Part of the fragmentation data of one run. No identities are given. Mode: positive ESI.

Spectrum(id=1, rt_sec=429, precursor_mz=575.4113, m_z=[263.143,264.987,307.907,339.198,492.686,532.999,550.736,569.893,572.706,575.409], relInt=[0.244,0.299,0.293,0.293,0.259,0.343,0.353,0.269,0.328,1.000])

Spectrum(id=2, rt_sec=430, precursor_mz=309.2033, m_z=[197.975,211.843,220.061,230.866,250.147,267.196,268.862,288.878,309.204], relInt=[0.050,0.064,0.092,0.054,0.085,0.088,0.048,0.021,1.000])

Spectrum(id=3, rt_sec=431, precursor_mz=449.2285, m_z=[147.111,179.110,205.041,234.207,257.013,263.191,301.974,340.840,411.048,449.231], relInt=[0.159,0.200,0.142,0.164,0.134,0.162,0.131,0.192,0.159,1.000])

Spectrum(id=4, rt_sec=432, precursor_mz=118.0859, m_z=[96.018,118.086], relInt=[0.146,1.000])

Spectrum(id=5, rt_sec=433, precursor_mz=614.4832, m_z=[96.922,133.086,133.103,341.241,375.316,481.211,516.153,533.197,597.454,614.482], relInt=[0.221,0.380,0.308,0.209,0.213,0.205,0.198,0.259,0.300,1.000])

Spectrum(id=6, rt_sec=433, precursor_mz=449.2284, m_z=[161.106,167.093,278.182,296.192,296.688,396.275,409.873,416.782,447.241,449.234], relInt=[0.251,0.272,0.218,0.239,0.406,0.234,0.218,0.272,0.247,1.000])

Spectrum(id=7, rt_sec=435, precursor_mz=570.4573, m_z=[97.103,177.017,215.187,317.703,339.213,450.231,453.337,539.495,553.437,570.460], relInt=[0.267,0.231,0.307,0.271,0.247,0.243,0.247,0.291,0.494,1.000])

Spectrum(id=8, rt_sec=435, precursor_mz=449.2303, m_z=[233.101,263.162,278.177,285.123,296.698,306.221,385.194,407.281,416.285,449.230], relInt=[0.070,0.070,0.187,0.068,0.080,0.065,0.082,0.069,0.131,1.000])

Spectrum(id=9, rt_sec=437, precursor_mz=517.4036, m_z=[161.131,171.114,189.127,190.127,241.194,259.207,260.143,260.212,277.210,494.272], relInt=[0.063,0.064,1.000,0.098,0.064,0.268,0.074,0.107,0.066,0.062])

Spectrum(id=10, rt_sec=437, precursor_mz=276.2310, m_z=[119.009,156.094,163.040,189.127,190.129,191.195,193.204,194.946,219.095,259.199], relInt=[0.158,0.153,0.138,1.000,0.312,0.174,0.203,0.140,0.148,0.265])

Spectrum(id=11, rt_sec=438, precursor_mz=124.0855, m_z=[100.035,115.084], relInt=[1.000,0.967])

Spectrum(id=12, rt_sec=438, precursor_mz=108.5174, m_z=[86.505,87.003,92.250,96.010,98.511,98.735], relInt=[0.097,0.313,0.242,0.305,1.000,0.051])

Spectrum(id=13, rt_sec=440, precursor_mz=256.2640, m_z=[80.946,139.986,189.120,197.008,198.107,205.112,229.163,232.916,239.116,256.263], relInt=[0.105,0.107,0.091,0.098,0.096,0.088,0.089,0.105,0.091,1.000])

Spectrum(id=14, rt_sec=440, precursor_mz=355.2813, m_z=[113.077,149.110,157.079,163.116,171.113,184.074,296.295,309.252,324.235,332.307], relInt=[0.925,0.746,0.702,0.865,0.716,0.791,1.000,0.746,0.761,0.761])

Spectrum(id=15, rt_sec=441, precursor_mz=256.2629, m_z=[110.960,189.126,193.118,199.146,218.101,227.142,229.161,232.028,239.143,256.262], relInt=[0.289,0.896,0.333,0.239,0.224,0.249,0.299,0.229,0.209,1.000])

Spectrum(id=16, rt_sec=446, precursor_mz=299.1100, m_z=[161.139,171.116,189.013,189.125,190.138,255.174,259.207,284.898,297.209,299.107], relInt=[0.278,0.599,0.390,0.717,0.283,0.321,0.353,0.374,0.278,1.000])

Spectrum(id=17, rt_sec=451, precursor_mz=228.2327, m_z=[80.950,90.976,97.101,121.100,135.115,145.952,149.125,157.965,209.149,228.236], relInt=[0.276,0.240,0.236,0.248,0.181,0.189,0.220,0.185,0.280,1.000])

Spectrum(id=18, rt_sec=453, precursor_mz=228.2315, m_z=[93.069,133.971,135.078,144.964,153.124,153.881,156.000,168.071,181.973,228.229], relInt=[0.228,0.251,0.251,0.228,0.306,0.288,0.306,0.251,0.237,1.000])

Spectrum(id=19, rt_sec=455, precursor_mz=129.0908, m_z=[129.047,129.089,129.144], relInt=[0.122,1.000,0.031])

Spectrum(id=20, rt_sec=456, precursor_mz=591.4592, m_z=[89.064,102.066,133.099,256.815,307.226,308.226,309.185,344.329,586.904,589.426], relInt=[0.263,0.220,0.223,0.230,1.000,0.368,0.253,0.267,0.243,0.507])

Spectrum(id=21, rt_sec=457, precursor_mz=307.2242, m_z=[107.066,125.132,199.963,265.217,266.219,279.132,283.306,305.154,305.248,307.223], relInt=[0.120,0.175,0.206,0.160,0.163,0.117,0.126,0.103,0.178,1.000])

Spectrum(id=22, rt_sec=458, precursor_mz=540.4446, m_z=[177.107,184.895,199.129,210.113,311.949,323.212,377.225,523.426,524.432,540.441], relInt=[0.350,0.355,0.478,0.400,0.322,0.322,0.333,0.628,0.333,1.000])

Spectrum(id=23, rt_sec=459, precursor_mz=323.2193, m_z=[113.113,175.997,179.139,265.213,266.227,276.855,283.221,293.876,293.938,323.216], relInt=[0.142,0.142,0.157,0.115,0.097,0.110,0.097,0.155,0.100,1.000])

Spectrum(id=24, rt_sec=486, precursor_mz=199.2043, m_z=[85.118,89.076,113.116,127.992,129.918,131.127,132.132,152.898,164.891,199.204], relInt=[0.080,0.033,0.139,0.035,0.032,0.039,0.029,0.030,0.038,1.000])

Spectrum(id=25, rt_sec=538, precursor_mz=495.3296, m_z=[133.085,145.017,232.149,265.169,326.857,381.335,467.297,479.390,486.366,495.330], relInt=[0.065,0.063,0.069,0.073,0.064,0.097,0.064,0.080,0.070,1.000])

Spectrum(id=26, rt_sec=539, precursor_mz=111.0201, m_z=[97.012,98.004,100.013], relInt=[0.487,0.846,1.000])

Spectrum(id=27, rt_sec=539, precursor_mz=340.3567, m_z=[163.078,176.985,183.050,184.914,187.004,238.912,299.213,318.220,328.941,340.355], relInt=[0.280,0.303,0.345,0.303,0.238,0.244,0.238,0.488,0.232,1.000])

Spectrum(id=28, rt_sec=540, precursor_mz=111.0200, m_z=[98.967,109.023], relInt=[1.000,0.782])

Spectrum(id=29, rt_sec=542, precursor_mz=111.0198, m_z=[88.002,97.011,98.965,100.010,109.019,111.021], relInt=[1.000,0.691,0.580,0.852,0.605,0.852])

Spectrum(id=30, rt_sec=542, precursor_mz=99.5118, m_z=[88.003,89.995,98.002], relInt=[1.000,0.091,0.288])

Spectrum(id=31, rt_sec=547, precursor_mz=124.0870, m_z=[123.091,123.965,124.036,124.087,124.108], relInt=[0.169,0.123,0.062,1.000,0.110])

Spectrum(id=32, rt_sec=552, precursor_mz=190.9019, m_z=[105.003,136.018,148.088,173.082,174.957,190.901], relInt=[0.513,0.478,0.356,0.217,0.348,1.000])

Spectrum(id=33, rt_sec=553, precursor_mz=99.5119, m_z=[93.441,99.513], relInt=[0.439,1.000])

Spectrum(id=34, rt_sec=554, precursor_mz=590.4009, m_z=[133.087,166.093,175.099,232.137,579.401,587.054,587.391,587.916,588.416,590.395], relInt=[0.279,0.245,0.154,0.147,0.245,0.158,0.225,0.449,0.270,1.000])

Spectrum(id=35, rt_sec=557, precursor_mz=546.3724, m_z=[166.086,188.106,199.095,309.192,535.384,535.883,541.407,544.344,544.393,546.371], relInt=[0.135,0.108,0.122,0.149,0.206,0.187,0.129,0.118,0.262,1.000])

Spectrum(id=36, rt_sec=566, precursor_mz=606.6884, m_z=[155.104,220.878,298.351,309.272,354.404,475.982,478.797,580.003,603.445,606.693], relInt=[0.131,0.158,0.212,0.171,0.241,0.155,0.136,0.140,0.166,1.000])

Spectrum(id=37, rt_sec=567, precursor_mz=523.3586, m_z=[188.107,190.900,211.898,226.946,262.128,295.966,343.057,360.891,381.313,523.357], relInt=[0.108,0.274,0.123,0.098,0.106,0.093,0.094,0.137,0.101,1.000])

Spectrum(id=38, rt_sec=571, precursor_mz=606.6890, m_z=[101.064,208.888,216.923,218.912,285.821,298.347,354.411,355.417,446.711,606.691], relInt=[0.119,0.137,0.150,0.130,0.112,0.115,0.148,0.121,0.141,1.000])

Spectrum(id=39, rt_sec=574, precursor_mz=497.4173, m_z=[162.928,190.900,226.944,284.813,330.851,399.793,494.563,494.661,495.574,497.416], relInt=[0.131,0.131,0.274,0.218,0.135,0.125,0.139,0.131,0.202,1.000])

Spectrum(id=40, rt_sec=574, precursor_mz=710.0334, m_z=[284.154,284.814,309.297,462.859,684.582,707.070,707.552,707.628,708.057,710.032], relInt=[0.166,0.164,0.183,0.150,0.169,0.201,0.295,0.152,0.347,1.000])

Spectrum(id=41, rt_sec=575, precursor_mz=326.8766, m_z=[90.976,144.914,158.943,158.962,204.867,215.886,245.880,279.899,284.911,304.915], relInt=[0.899,0.330,0.335,1.000,0.362,0.372,0.410,0.569,0.319,0.303])

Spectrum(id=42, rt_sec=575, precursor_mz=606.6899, m_z=[184.892,242.850,298.350,344.990,346.792,442.854,443.754,603.406,603.935,606.688], relInt=[0.102,0.155,0.144,0.120,0.130,0.099,0.106,0.099,0.097,1.000])

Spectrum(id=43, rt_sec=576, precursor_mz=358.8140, m_z=[80.946,150.088,190.910,208.909,242.856,274.841,283.279,298.094,299.104,357.230], relInt=[0.534,0.517,1.000,0.466,0.365,0.415,0.466,0.424,0.407,0.449])

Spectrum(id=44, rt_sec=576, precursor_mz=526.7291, m_z=[175.091,177.976,190.905,191.899,284.822,322.804,470.305,521.373,524.333,524.446], relInt=[0.375,0.319,1.000,0.375,0.494,0.356,0.344,0.356,0.431,0.506])

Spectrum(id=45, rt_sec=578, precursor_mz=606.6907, m_z=[140.066,161.084,250.021,298.343,354.405,583.869,603.402,604.404,604.430,606.686], relInt=[0.143,0.134,0.157,0.147,0.203,0.136,0.105,0.105,0.132,1.000])

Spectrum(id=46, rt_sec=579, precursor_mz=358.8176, m_z=[101.124,150.090,163.078,184.884,190.901,242.847,243.845,292.923,357.140,357.211], relInt=[0.385,0.378,0.426,0.318,1.000,0.595,0.243,0.406,0.250,0.406])

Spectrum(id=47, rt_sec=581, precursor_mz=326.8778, m_z=[90.978,158.960,190.018,243.880,245.879,263.893,279.903,282.820,285.301,306.855], relInt=[1.000,0.388,0.667,0.376,0.364,0.685,0.327,0.358,0.321,0.358])

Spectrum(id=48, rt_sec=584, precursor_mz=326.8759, m_z=[90.976,158.962,190.909,199.179,204.864,215.894,245.885,304.931,309.223,325.219], relInt=[0.532,1.000,0.322,0.332,0.356,0.263,0.293,0.312,0.332,0.293])

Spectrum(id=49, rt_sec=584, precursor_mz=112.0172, m_z=[89.000,99.507,109.518], relInt=[0.948,1.000,0.982])

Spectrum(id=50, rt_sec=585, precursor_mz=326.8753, m_z=[90.975,116.968,158.960,176.121,261.894,263.901,266.186,284.919,285.811,325.257], relInt=[0.353,0.559,1.000,0.359,0.294,0.306,0.371,0.353,0.323,0.306])

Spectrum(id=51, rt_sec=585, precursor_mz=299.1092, m_z=[90.976,123.123,184.888,233.079,243.100,247.109,252.870,262.865,297.232,299.106], relInt=[1.000,0.248,0.224,0.238,0.367,0.205,0.200,0.324,0.252,0.943])

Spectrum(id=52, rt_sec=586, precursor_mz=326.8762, m_z=[90.977,108.984,158.963,215.884,222.868,230.102,232.872,263.888,282.808,325.320], relInt=[0.459,0.261,1.000,0.500,0.288,0.257,0.297,0.423,0.270,0.266])

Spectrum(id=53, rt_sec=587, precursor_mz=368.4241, m_z=[148.003,184.887,200.855,212.863,252.872,312.157,320.868,321.174,328.166,368.421], relInt=[0.092,0.214,0.113,0.117,0.120,0.103,0.094,0.148,0.110,1.000])

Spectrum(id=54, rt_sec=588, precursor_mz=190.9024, m_z=[149.954,164.921], relInt=[1.000,0.538])

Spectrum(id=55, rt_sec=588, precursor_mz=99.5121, m_z=[87.607,90.511,97.011,99.513], relInt=[0.279,0.431,0.319,1.000])

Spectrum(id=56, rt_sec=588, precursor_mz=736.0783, m_z=[117.091,183.215,215.146,404.018,424.278,430.913,451.553,686.800,733.551,736.069], relInt=[0.981,0.558,0.606,0.586,0.846,1.000,0.664,0.567,0.779,0.990])

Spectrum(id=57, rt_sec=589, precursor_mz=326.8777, m_z=[90.976,91.981,158.965,190.901,199.163,216.920,223.204,261.897,273.160,325.278], relInt=[1.000,0.344,0.988,0.337,0.362,0.344,0.356,0.436,0.331,0.613])

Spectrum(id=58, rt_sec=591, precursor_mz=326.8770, m_z=[90.975,116.968,158.964,230.872,233.894,240.868,261.893,263.888,279.900,325.276], relInt=[0.191,0.208,1.000,0.195,0.303,0.224,0.212,0.191,0.220,0.216])

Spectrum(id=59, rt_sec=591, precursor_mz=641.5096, m_z=[144.073,250.912,291.951,306.891,308.822,340.771,593.197,637.639,639.166,641.501], relInt=[0.236,0.211,0.211,0.405,0.215,0.236,0.225,0.391,0.260,1.000])

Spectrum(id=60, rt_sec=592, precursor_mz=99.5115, m_z=[99.053,99.089,99.105,99.511], relInt=[0.446,0.508,0.094,1.000])

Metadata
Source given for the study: Homo sapiens
Instrument: maXis
Run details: method: UPLC-Q-TOF maXis positive mode; material: personal beauty product
Study: Personal Beauty products used during T0 and T7-T9
MassIVE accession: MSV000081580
